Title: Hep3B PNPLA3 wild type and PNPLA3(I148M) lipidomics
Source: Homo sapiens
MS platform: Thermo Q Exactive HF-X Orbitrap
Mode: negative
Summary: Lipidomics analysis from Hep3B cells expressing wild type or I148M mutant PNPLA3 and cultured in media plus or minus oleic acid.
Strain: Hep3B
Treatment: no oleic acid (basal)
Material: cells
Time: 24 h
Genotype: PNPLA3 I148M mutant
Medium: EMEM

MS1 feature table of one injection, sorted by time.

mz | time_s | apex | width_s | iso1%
221.1543 | 806 | 4.7e4 | 52 | -
868.6078 | 807 | 1.0e5 | 23 | -
214.4797 | 807 | 5.3e4 | 11 | -
816.6346 | 807 | 4.4e4 | 6 | -
789.6136 | 808 | 3.7e5 | 15 | 47
1150.7475 | 808 | 2.3e5 | 8 | 70
1421.8101 | 808 | 5.3e4 | 6 | -
697.4690 | 808 | 4.1e4 | 6 | -
1353.8245 | 810 | 2.5e5 | 7 | 81
629.4810 | 810 | 6.0e4 | 7 | 56
212.9787 | 810 | 2.8e5 | 354 | -
1454.8730 | 810 | 9.9e4 | 6 | 90
1166.7422 | 810 | 6.5e4 | 5 | -
1030.7040 | 811 | 1.9e5 | 8 | 66
904.6200 | 811 | 1.8e5 | 7 | 53
848.5431 | 811 | 6.7e4 | 10 | 63
645.4494 | 811 | 4.6e4 | 42 | -
297.1529 | 812 | 6.6e4 | 70 | -
861.5643 | 812 | 4.9e4 | 7 | -
267.0097 | 812 | 4.0e4 | 15 | -
704.5236 | 813 | 1.9e5 | 8 | 56
954.5674 | 813 | 1.1e5 | 25 | -
723.4917 | 813 | 5.1e4 | 25 | -
786.6110 | 813 | 4.9e4 | 10 | 67
214.1345 | 814 | 1.4e5 | 227 | -
912.5956 | 815 | 1.7e5 | 23 | -
611.4900 | 815 | 4.3e4 | 4 | -
886.5808 | 816 | 3.6e5 | 27 | 50
1066.6729 | 816 | 1.5e5 | 8 | 56
655.4965 | 816 | 7.7e4 | 7 | 54
297.2434 | 816 | 4.5e4 | 50 | -
674.5138 | 816 | 4.3e4 | 10 | -
315.2539 | 816 | 4.0e4 | 27 | -
1251.7933 | 817 | 2.1e5 | 6 | 78
893.5341 | 817 | 4.7e4 | 9 | -
875.6116 | 817 | 4.0e4 | 5 | -
941.6116 | 818 | 1.3e5 | 7 | 55
842.6467 | 818 | 1.2e5 | 22 | 33
824.5425 | 819 | 2.2e5 | 14 | 52
924.5948 | 819 | 2.1e5 | 23 | -
860.5431 | 819 | 2.0e5 | 7 | 58
862.5582 | 819 | 1.2e5 | 16 | -
568.5311 | 819 | 8.9e4 | 6 | 43
610.5414 | 819 | 6.8e4 | 7 | -
928.5300 | 819 | 5.2e4 | 6 | -
1604.1787 | 819 | 4.1e4 | 7 | -
214.4825 | 819 | 9.7e4 | 12 | -
874.6094 | 819 | 7.9e4 | 7 | -
892.5310 | 819 | 6.2e4 | 12 | -
980.5835 | 819 | 6.0e4 | 18 | -
681.5112 | 819 | 5.2e4 | 7 | -
486.9967 | 819 | 4.9e4 | 51 | -
926.6028 | 819 | 4.8e4 | 16 | -
1464.8928 | 820 | 2.4e5 | 6 | 77
898.5141 | 820 | 1.9e5 | 7 | 49
913.5997 | 820 | 1.1e5 | 17 | -
750.5290 | 820 | 1.1e5 | 21 | -
866.5159 | 820 | 1.0e5 | 10 | 47
950.6090 | 820 | 9.0e4 | 19 | 61
1034.4875 | 820 | 5.8e4 | 9 | -
853.5237 | 820 | 5.2e4 | 5 | -
1244.7497 | 820 | 5.0e4 | 5 | -
774.8042 | 820 | 4.0e4 | 10 | -
904.5301 | 821 | 2.8e5 | 9 | 52
798.5273 | 821 | 2.8e5 | 11 | 54
972.5178 | 821 | 9.5e4 | 11 | 65
966.5011 | 821 | 8.7e4 | 8 | 64
1538.1159 | 821 | 6.9e4 | 7 | 91
1542.1472 | 821 | 6.0e4 | 11 | 121
1580.1652 | 821 | 5.4e4 | 7 | -
852.5169 | 821 | 5.3e4 | 13 | -
1040.5039 | 821 | 4.7e4 | 10 | -
762.3826 | 821 | 4.4e4 | 8 | -
1500.1019 | 821 | 3.9e4 | 5 | -
789.5848 | 822 | 1.7e5 | 18 | -
992.5820 | 822 | 6.9e4 | 19 | 58
860.4974 | 822 | 5.5e4 | 13 | 65
768.9345 | 822 | 4.6e4 | 5 | -
841.6471 | 824 | 2.2e5 | 23 | -
948.5498 | 824 | 6.0e4 | 21 | -
807.5742 | 825 | 3.0e5 | 8 | 31
925.5988 | 825 | 1.2e5 | 29 | -
214.4846 | 825 | 7.7e4 | 8 | -
888.5784 | 825 | 7.6e4 | 18 | -
894.6240 | 825 | 7.1e4 | 25 | 62
955.5692 | 825 | 5.5e4 | 27 | -
929.6145 | 825 | 4.4e4 | 4 | -
829.5801 | 826 | 1.1e5 | 33 | -
1367.8400 | 827 | 1.3e5 | 7 | 72
793.5801 | 828 | 2.2e5 | 11 | -
903.5980 | 828 | 2.1e5 | 8 | 59
1133.7040 | 828 | 5.8e4 | 11 | 74
227.0921 | 828 | 4.3e4 | 65 | -
1329.8028 | 828 | 4.1e4 | 6 | 89
886.5203 | 829 | 6.8e4 | 5 | -
818.5360 | 830 | 1.0e5 | 6 | 46
1180.7567 | 830 | 1.0e5 | 7 | 69
825.6344 | 830 | 5.4e4 | 23 | -
702.5413 | 831 | 1.2e5 | 25 | -
1399.8665 | 831 | 5.9e4 | 6 | 82
891.6812 | 831 | 5.5e4 | 11 | -
1014.7100 | 832 | 1.6e5 | 7 | 56
1480.8887 | 832 | 1.5e5 | 5 | 90
594.5468 | 832 | 8.1e4 | 6 | 57
795.6343 | 832 | 7.3e4 | 22 | -
962.6783 | 832 | 5.3e4 | 7 | -
1438.8782 | 833 | 3.0e5 | 7 | 78
838.5973 | 833 | 2.0e5 | 18 | 47
868.6061 | 833 | 1.6e5 | 16 | -
848.5425 | 833 | 1.6e5 | 7 | 59
916.5299 | 833 | 6.4e4 | 6 | 37
662.5343 | 833 | 4.2e4 | 5 | -
356.1439 | 833 | 4.1e4 | 36 | -
840.5751 | 834 | 3.7e5 | 13 | 52
1247.3087 | 834 | 6.6e4 | 8 | 108
1218.7333 | 834 | 6.3e4 | 7 | 51
1315.2951 | 834 | 5.1e4 | 6 | 98
202.9284 | 834 | 4.7e4 | 35 | -
223.0281 | 834 | 4.5e4 | 14 | -
564.5357 | 835 | 3.2e5 | 6 | 39
600.5128 | 835 | 2.9e5 | 7 | 40
627.5320 | 835 | 2.1e5 | 7 | 42
807.5853 | 835 | 1.1e5 | 10 | -
724.5202 | 835 | 7.4e4 | 6 | -
725.5221 | 835 | 5.9e4 | 6 | -
866.5894 | 836 | 2.6e5 | 18 | 60
777.5628 | 836 | 2.2e5 | 6 | -
783.5732 | 836 | 2.1e5 | 11 | 33
864.6133 | 836 | 1.6e5 | 27 | 55
636.5582 | 836 | 7.2e4 | 9 | -
888.6781 | 836 | 4.4e4 | 7 | 86
869.6098 | 837 | 8.5e4 | 16 | -
674.4847 | 837 | 5.6e4 | 30 | -
704.5469 | 837 | 5.5e4 | 12 | 64
703.5479 | 837 | 5.0e4 | 15 | -
1277.8092 | 838 | 2.2e5 | 5 | 70
378.9183 | 838 | 6.9e4 | 28 | -
446.9055 | 838 | 4.4e4 | 26 | -
250.9645 | 838 | 4.6e4 | 31 | -
870.6222 | 839 | 1.7e5 | 31 | -
1050.6768 | 839 | 1.7e5 | 8 | 63
1212.7833 | 839 | 4.5e4 | 7 | 66
271.0159 | 840 | 1.9e5 | 20 | -
329.0325 | 840 | 1.7e5 | 35 | -
384.9353 | 840 | 1.3e5 | 20 | -
228.9054 | 840 | 1.3e5 | 15 | -
232.9862 | 840 | 1.0e5 | 21 | -
264.9344 | 840 | 6.3e4 | 57 | -
220.8771 | 840 | 5.8e4 | 32 | -
359.0708 | 840 | 3.9e4 | 24 | -
765.5853 | 841 | 1.8e5 | 25 | 32
212.9104 | 841 | 1.1e5 | 23 | -
1341.8238 | 841 | 5.0e4 | 11 | 83
1303.7864 | 842 | 8.1e4 | 6 | 51
692.5450 | 842 | 5.5e4 | 6 | 61
624.5576 | 842 | 4.2e4 | 7 | -
300.0964 | 843 | 1.1e5 | 32 | -
650.5169 | 843 | 6.7e4 | 41 | -
275.0763 | 843 | 4.0e4 | 23 | -
234.9291 | 843 | 4.0e4 | 33 | -
430.0690 | 843 | 4.0e4 | 31 | -
868.6528 | 844 | 1.9e5 | 7 | 58
316.9477 | 844 | 9.6e4 | 30 | -
222.8778 | 844 | 9.2e4 | 33 | -
822.5952 | 844 | 7.1e4 | 8 | -
719.5860 | 844 | 6.2e4 | 30 | -
929.6133 | 844 | 5.5e4 | 7 | 57
822.6455 | 844 | 4.5e4 | 6 | -
862.6079 | 845 | 1.6e5 | 7 | 51
988.6940 | 845 | 1.3e5 | 7 | 49
904.6186 | 845 | 9.8e4 | 7 | 50
1159.7195 | 845 | 6.6e4 | 10 | 67
219.8782 | 845 | 6.3e4 | 36 | -
294.9517 | 845 | 4.4e4 | 21 | -
299.9189 | 846 | 1.6e5 | 35 | -
763.6050 | 846 | 7.9e4 | 39 | -
737.5809 | 846 | 7.4e4 | 38 | -
657.4748 | 846 | 6.2e4 | 37 | -
858.5791 | 846 | 5.4e4 | 11 | -
216.8792 | 846 | 5.3e4 | 31 | -
249.9635 | 847 | 2.1e5 | 56 | -
685.5893 | 847 | 1.6e5 | 15 | 48
753.5762 | 847 | 1.6e5 | 11 | 61
930.5454 | 847 | 1.5e5 | 7 | 71
918.6157 | 847 | 9.4e4 | 10 | 31
998.5334 | 847 | 8.1e4 | 7 | 62
304.9139 | 847 | 7.4e4 | 70 | -
1291.8256 | 847 | 5.2e4 | 6 | 70
735.5823 | 848 | 1.4e5 | 71 | -
792.6069 | 848 | 1.1e5 | 21 | -
924.5292 | 848 | 1.0e5 | 7 | 46
344.9790 | 848 | 7.0e4 | 78 | -
407.1686 | 848 | 7.0e4 | 35 | -
742.6322 | 848 | 6.0e4 | 28 | 58
1126.7475 | 848 | 3.9e4 | 6 | -
662.5733 | 849 | 2.4e5 | 7 | 47
730.5648 | 849 | 1.9e5 | 5 | 47
1066.5196 | 849 | 5.3e4 | 8 | -
204.9399 | 849 | 5.2e4 | 34 | -
992.5150 | 849 | 4.4e4 | 7 | 87
859.5834 | 849 | 1.5e5 | 23 | 75
932.6387 | 849 | 1.0e5 | 13 | 60
752.5615 | 849 | 8.3e4 | 8 | -
912.5745 | 849 | 7.2e4 | 8 | 61
1040.5047 | 849 | 6.6e4 | 7 | -
1044.8554 | 849 | 4.9e4 | 18 | -
720.5898 | 849 | 4.9e4 | 6 | -
1108.4926 | 849 | 4.5e4 | 5 | -
1565.1354 | 849 | 4.3e4 | 5 | -
733.6075 | 849 | 4.3e4 | 10 | -
510.4971 | 849 | 4.2e4 | 14 | -
904.5306 | 850 | 2.6e5 | 7 | 66
1095.8527 | 850 | 2.1e5 | 19 | -
898.5134 | 850 | 1.4e5 | 8 | 57
972.5176 | 850 | 1.3e5 | 8 | 50
673.4816 | 850 | 1.2e5 | 217 | -
811.5819 | 850 | 1.2e5 | 15 | -
236.9298 | 850 | 8.0e4 | 49 | -
882.5430 | 850 | 6.3e4 | 9 | 77
1034.4870 | 850 | 5.9e4 | 6 | -
959.5899 | 850 | 5.5e4 | 6 | -
1075.8838 | 850 | 4.8e4 | 17 | 100
744.5957 | 850 | 4.4e4 | 13 | -
777.6337 | 851 | 1.8e5 | 34 | 49
966.4994 | 851 | 8.3e4 | 8 | 84
852.5181 | 851 | 6.5e4 | 7 | 70
1465.8371 | 851 | 5.8e4 | 8 | -
768.1615 | 851 | 5.8e4 | 5 | -
1538.1170 | 851 | 5.6e4 | 5 | 95
757.6458 | 851 | 5.1e4 | 18 | -
762.3825 | 851 | 4.5e4 | 5 | -
685.5056 | 851 | 4.2e4 | 27 | -
774.8040 | 851 | 4.0e4 | 7 | -
269.2121 | 851 | 3.9e4 | 23 | -
1164.7622 | 852 | 3.1e5 | 8 | 62
865.5791 | 852 | 1.9e5 | 7 | -
1351.8449 | 852 | 9.2e4 | 6 | 76
750.5305 | 852 | 7.6e4 | 11 | -
1097.8599 | 852 | 6.5e4 | 17 | -
629.4434 | 852 | 5.2e4 | 42 | -
894.6267 | 852 | 5.0e4 | 8 | -
595.3251 | 852 | 4.2e4 | 30 | -
547.2975 | 852 | 4.1e4 | 16 | -
1024.6604 | 853 | 1.5e5 | 8 | 58
1464.8922 | 853 | 1.0e5 | 6 | -
1557.1649 | 853 | 4.7e4 | 4 | -
897.6317 | 854 | 2.3e5 | 10 | 51
555.4981 | 854 | 5.2e4 | 12 | -
770.6274 | 854 | 4.3e4 | 5 | -
210.8835 | 854 | 4.0e4 | 34 | -
840.6129 | 855 | 2.5e5 | 13 | -
1196.7871 | 855 | 1.6e5 | 6 | 58
991.6569 | 855 | 8.1e4 | 7 | 56
653.5475 | 855 | 5.1e4 | 5 | -
474.2857 | 855 | 4.1e4 | 9 | -
826.6403 | 856 | 2.5e5 | 9 | 57
590.5514 | 856 | 1.0e5 | 7 | -
626.5280 | 856 | 8.7e4 | 6 | -
846.5986 | 857 | 3.0e5 | 13 | 43
943.6286 | 857 | 9.6e4 | 9 | -
511.4730 | 857 | 7.0e4 | 15 | -
498.1532 | 857 | 4.2e4 | 7 | -
871.6168 | 857 | 2.7e5 | 19 | -
845.6114 | 857 | 1.9e5 | 11 | -
743.6050 | 857 | 1.8e5 | 17 | -
934.6538 | 857 | 1.6e5 | 11 | 58
841.6161 | 857 | 1.2e5 | 16 | -
906.6226 | 857 | 1.2e5 | 14 | 53
1036.5691 | 857 | 1.1e5 | 8 | -
1367.8417 | 857 | 1.0e5 | 7 | 68
1030.5525 | 857 | 9.8e4 | 28 | -
1468.8879 | 857 | 7.6e4 | 3 | 86
825.5472 | 857 | 5.9e4 | 10 | -
966.6454 | 858 | 1.5e5 | 6 | -
939.6037 | 858 | 5.2e4 | 8 | -
539.5047 | 858 | 3.8e4 | 14 | -
866.6288 | 859 | 1.3e5 | 13 | 64
994.5973 | 859 | 1.2e5 | 20 | -
288.9364 | 859 | 4.9e4 | 40 | -
1098.5384 | 859 | 4.8e4 | 7 | -
211.0971 | 859 | 4.8e4 | 21 | -
888.5735 | 860 | 2.4e5 | 8 | 61
942.5683 | 860 | 1.5e5 | 14 | -
956.5608 | 860 | 8.0e4 | 4 | -
833.7029 | 860 | 7.9e4 | 5 | -
886.5576 | 860 | 6.7e4 | 6 | -
834.5368 | 860 | 5.7e4 | 6 | -
1031.5558 | 860 | 5.7e4 | 5 | -
645.1505 | 860 | 5.5e4 | 17 | -
908.6387 | 861 | 3.7e5 | 31 | 57
965.6420 | 861 | 1.9e5 | 7 | -
872.6189 | 861 | 1.6e5 | 10 | -
1261.8131 | 861 | 1.5e5 | 6 | 97
1596.2070 | 861 | 8.0e4 | 5 | -
754.6196 | 861 | 6.2e4 | 5 | -
496.4812 | 861 | 4.8e4 | 17 | -
786.5270 | 862 | 1.8e5 | 10 | 45
810.6028 | 862 | 8.4e4 | 5 | -
1265.8100 | 863 | 1.6e5 | 7 | -
214.4842 | 863 | 1.5e5 | 12 | -
1594.1980 | 863 | 1.4e5 | 13 | -
1646.2295 | 863 | 1.3e5 | 13 | 101
928.6167 | 863 | 1.2e5 | 16 | -
688.5885 | 863 | 1.2e5 | 6 | -
666.5097 | 863 | 9.2e4 | 77 | -
903.6033 | 863 | 9.2e4 | 24 | -
943.5736 | 863 | 6.5e4 | 9 | -
964.5702 | 863 | 5.8e4 | 8 | -
906.5460 | 864 | 2.0e5 | 10 | -
849.5980 | 864 | 1.2e5 | 26 | -
1585.1935 | 864 | 9.5e4 | 5 | -
702.5865 | 864 | 7.8e4 | 21 | -
294.1791 | 864 | 6.7e4 | 16 | -
884.5581 | 864 | 5.8e4 | 9 | -
242.1758 | 864 | 4.4e4 | 23 | -
1558.1771 | 865 | 3.5e5 | 9 | 74
833.0606 | 865 | 1.1e5 | 16 | -
936.5505 | 865 | 1.1e5 | 14 | -
995.6012 | 865 | 9.1e4 | 9 | -
1618.2541 | 865 | 8.5e4 | 6 | -
208.1518 | 865 | 8.4e4 | 19 | -
233.9303 | 865 | 7.9e4 | 78 | -
970.5885 | 865 | 6.4e4 | 14 | -
1626.1641 | 865 | 5.8e4 | 9 | 141
927.6135 | 865 | 3.6e5 | 12 | -
795.6365 | 865 | 3.0e5 | 20 | 57
1620.2137 | 865 | 2.3e5 | 17 | 82
799.6083 | 865 | 1.7e5 | 47 | -
1595.1997 | 865 | 1.5e5 | 10 | -
1138.7457 | 865 | 1.4e5 | 12 | 70
206.9722 | 865 | 1.1e5 | 198 | -
1643.2661 | 865 | 1.1e5 | 13 | -
988.5801 | 865 | 9.6e4 | 21 | 76
1648.2373 | 865 | 9.2e4 | 11 | -
727.6474 | 865 | 8.2e4 | 21 | -
302.8306 | 865 | 7.5e4 | 16 | -
208.4029 | 865 | 5.0e4 | 12 | -
1516.1314 | 866 | 1.9e5 | 7 | 60
910.6428 | 866 | 1.0e5 | 21 | -
832.1805 | 866 | 8.9e4 | 14 | 161
858.5448 | 867 | 2.5e5 | 8 | 54
1506.1467 | 867 | 1.5e5 | 10 | 113
744.9114 | 867 | 1.2e5 | 7 | -
745.1868 | 867 | 9.6e4 | 7 | -
1266.8115 | 867 | 7.7e4 | 9 | -
1623.2165 | 867 | 7.0e4 | 17 | -
214.4811 | 868 | 2.0e5 | 9 | -
481.3321 | 868 | 1.8e5 | 15 | 28
1555.2129 | 868 | 1.5e5 | 6 | 110
942.4998 | 868 | 1.3e5 | 9 | 62
1512.0963 | 868 | 1.3e5 | 8 | 85
745.9317 | 868 | 1.1e5 | 7 | -
902.6015 | 869 | 2.6e5 | 29 | -
962.5657 | 869 | 2.3e5 | 28 | 54
832.7006 | 869 | 2.1e5 | 27 | -
832.5330 | 869 | 1.7e5 | 23 | -
738.6692 | 869 | 1.6e5 | 10 | -
746.5212 | 869 | 1.0e5 | 9 | -
920.6433 | 869 | 1.0e5 | 7 | -
1600.1488 | 869 | 9.7e4 | 7 | 114
824.5827 | 869 | 9.5e4 | 16 | -
850.6007 | 869 | 7.2e4 | 22 | -
208.1570 | 869 | 6.8e4 | 16 | -
1010.4888 | 869 | 5.8e4 | 8 | -
612.5583 | 870 | 1.7e5 | 6 | 36
946.5868 | 870 | 1.5e5 | 21 | 51
828.5168 | 870 | 1.4e5 | 10 | 60
816.6128 | 870 | 9.1e4 | 12 | -
819.5947 | 870 | 8.2e4 | 20 | -
739.6559 | 870 | 6.2e4 | 5 | -
1644.2703 | 871 | 1.0e5 | 15 | -
872.6200 | 871 | 9.6e4 | 8 | -
841.6218 | 871 | 8.1e4 | 12 | -
872.5654 | 871 | 7.9e4 | 11 | -
302.8278 | 871 | 6.8e4 | 5 | -
680.5457 | 871 | 6.6e4 | 5 | -
900.6454 | 871 | 6.1e4 | 6 | -
455.4101 | 871 | 5.4e4 | 18 | -
1096.8563 | 872 | 1.6e5 | 22 | -
694.5992 | 872 | 1.4e5 | 7 | -
948.5173 | 872 | 1.4e5 | 11 | 49
695.6010 | 872 | 1.2e5 | 5 | -
1335.8520 | 872 | 1.0e5 | 5 | 67
868.6100 | 872 | 9.5e4 | 5 | -
833.0472 | 872 | 8.9e4 | 11 | -
825.6472 | 872 | 8.8e4 | 23 | -
208.4029 | 872 | 4.2e4 | 8 | -
1449.8438 | 873 | 1.5e5 | 7 | 95
833.0359 | 873 | 7.5e4 | 18 | -
991.6336 | 873 | 5.3e4 | 17 | -
1031.5559 | 873 | 5.0e4 | 16 | -
1148.7677 | 873 | 1.7e5 | 7 | 67
1262.7593 | 873 | 1.5e5 | 6 | 78
214.4833 | 873 | 1.4e5 | 14 | -
850.5577 | 873 | 6.4e4 | 9 | -
760.5135 | 873 | 5.4e4 | 39 | -
764.5851 | 873 | 4.8e4 | 3 | -
916.5676 | 874 | 9.7e4 | 24 | -
462.3225 | 874 | 4.0e4 | 43 | -
1075.8838 | 875 | 4.9e4 | 17 | -
